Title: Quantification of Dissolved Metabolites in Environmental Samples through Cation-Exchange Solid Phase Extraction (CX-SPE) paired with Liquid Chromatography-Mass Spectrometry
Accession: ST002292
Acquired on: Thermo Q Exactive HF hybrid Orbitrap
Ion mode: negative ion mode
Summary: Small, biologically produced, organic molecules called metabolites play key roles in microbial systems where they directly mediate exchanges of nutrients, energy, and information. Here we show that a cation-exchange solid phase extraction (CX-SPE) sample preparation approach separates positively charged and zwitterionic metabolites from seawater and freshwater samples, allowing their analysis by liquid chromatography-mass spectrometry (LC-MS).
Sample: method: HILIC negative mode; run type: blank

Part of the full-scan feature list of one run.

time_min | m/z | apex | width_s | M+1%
2.41 | 98.035 | 7.7e4 | 9 | -
2.41 | 94.004 | 7.5e4 | 9 | -
2.41 | 179.057 | 7.1e4 | 18 | -
2.41 | 191.057 | 7.0e4 | 10 | -
2.41 | 312.012 | 6.7e4 | 47 | -
2.41 | 123.019 | 6.2e4 | 22 | -
2.41 | 138.030 | 6.0e4 | 16 | -
2.41 | 84.027 | 5.7e4 | 23 | -
2.41 | 187.073 | 5.7e4 | 18 | -
2.41 | 223.073 | 5.6e4 | 11 | -
2.41 | 230.105 | 5.6e4 | 7 | -
2.41 | 176.057 | 5.0e4 | 11 | -
2.41 | 159.030 | 5.0e4 | 31 | -
2.41 | 178.062 | 4.8e4 | 10 | -
2.41 | 205.073 | 4.4e4 | 17 | -
2.41 | 199.062 | 4.2e4 | 30 | -
2.41 | 96.019 | 3.9e4 | 18 | -
2.41 | 162.030 | 3.7e4 | 32 | -
2.41 | 116.034 | 3.7e4 | 14 | -
2.41 | 178.073 | 3.7e4 | 26 | -
2.41 | 115.014 | 3.6e4 | 6 | -
2.41 | 164.057 | 3.3e4 | 8 | -
2.43 | 111.019 | 1.1e5 | 9 | -
2.43 | 228.070 | 4.8e4 | 34 | -
2.43 | 226.073 | 3.9e4 | 7 | -
2.43 | 326.188 | 3.6e4 | 17 | -
2.44 | 184.109 | 8.3e4 | 27 | -
2.44 | 162.959 | 6.8e4 | 36 | -
2.44 | 227.232 | 5.7e4 | 7 | -
2.46 | 272.019 | 1.5e5 | 173 | -
2.46 | 119.024 | 1.1e5 | 10 | -
2.46 | 133.059 | 9.2e4 | 9 | -
2.46 | 176.093 | 5.2e4 | 20 | -
2.46 | 165.040 | 5.0e4 | 35 | -
2.46 | 157.011 | 4.7e4 | 19 | -
2.46 | 172.051 | 4.5e4 | 14 | -
2.46 | 158.054 | 4.0e4 | 12 | -
2.46 | 211.062 | 3.8e4 | 20 | -
2.46 | 252.100 | 3.6e4 | 7 | -
2.47 | 196.065 | 1.1e5 | 50 | -
2.47 | 151.006 | 9.0e4 | 16 | -
2.47 | 215.010 | 3.8e4 | 26 | -
2.49 | 129.055 | 1.5e5 | 24 | -
2.49 | 183.004 | 4.9e4 | 28 | -
2.49 | 82.960 | 4.7e4 | 24 | -
2.49 | 112.014 | 3.5e4 | 26 | -
2.50 | 170.027 | 3.7e4 | 7 | -
2.52 | 185.154 | 3.4e4 | 20 | -
2.54 | 162.078 | 2.0e5 | 5 | -
2.54 | 76.987 | 1.2e5 | 7 | -
2.54 | 161.046 | 1.1e5 | 6 | -
2.54 | 109.051 | 9.8e4 | 7 | -
2.54 | 148.062 | 9.2e4 | 16 | -
2.54 | 72.992 | 8.8e4 | 48 | -
2.54 | 149.083 | 8.0e4 | 5 | -
2.54 | 188.057 | 7.5e4 | 16 | -
2.54 | 243.100 | 7.1e4 | 30 | -
2.54 | 170.060 | 7.0e4 | 25 | -
2.54 | 211.074 | 6.2e4 | 16 | -
2.54 | 158.035 | 6.2e4 | 7 | -
2.54 | 237.090 | 6.1e4 | 16 | -
2.54 | 241.084 | 5.7e4 | 15 | -
2.54 | 99.055 | 5.3e4 | 68 | -
2.54 | 180.077 | 4.5e4 | 16 | -
2.54 | 172.070 | 4.3e4 | 16 | -
2.54 | 146.046 | 4.1e4 | 13 | -
2.54 | 265.157 | 4.0e4 | 25 | -
2.54 | 198.954 | 3.9e4 | 23 | -
2.54 | 215.068 | 3.6e4 | 10 | -
2.54 | 125.071 | 3.4e4 | 16 | -
2.55 | 172.062 | 1.8e5 | 8 | -
2.55 | 123.067 | 1.3e5 | 5 | -
2.55 | 191.093 | 9.4e4 | 15 | -
2.55 | 227.229 | 5.3e4 | 20 | -
2.55 | 242.104 | 4.6e4 | 27 | -
2.55 | 197.083 | 3.5e4 | 7 | -
2.57 | 61.036 | 5.2e4 | 15 | -
2.57 | 207.050 | 4.9e4 | 31 | -
2.57 | 134.059 | 4.6e4 | 4 | -
2.57 | 129.030 | 4.3e4 | 29 | -
2.58 | 114.019 | 1.2e5 | 51 | -
2.58 | 167.053 | 1.2e5 | 9 | -
2.58 | 146.965 | 9.4e4 | 23 | -
2.58 | 232.925 | 9.1e4 | 29 | -
2.58 | 269.103 | 4.3e4 | 14 | -
2.58 | 225.077 | 4.2e4 | 15 | -
2.60 | 355.098 | 1.5e5 | 159 | -
2.60 | 147.019 | 4.5e4 | 68 | -
2.63 | 94.962 | 4.2e4 | 61 | -
2.63 | 170.028 | 4.1e4 | 14 | -
2.63 | 208.043 | 3.8e4 | 23 | -
2.63 | 395.091 | 3.7e4 | 10 | -
2.63 | 63.961 | 3.6e4 | 7 | -
2.65 | 61.027 | 6.5e4 | 8 | -
2.65 | 419.186 | 4.9e4 | 39 | -
2.65 | 228.932 | 3.7e4 | 9 | -
2.66 | 210.932 | 7.3e4 | 29 | -
2.66 | 286.912 | 5.1e4 | 24 | -
2.66 | 155.946 | 4.3e4 | 14 | -
2.68 | 88.003 | 3.6e4 | 10 | -
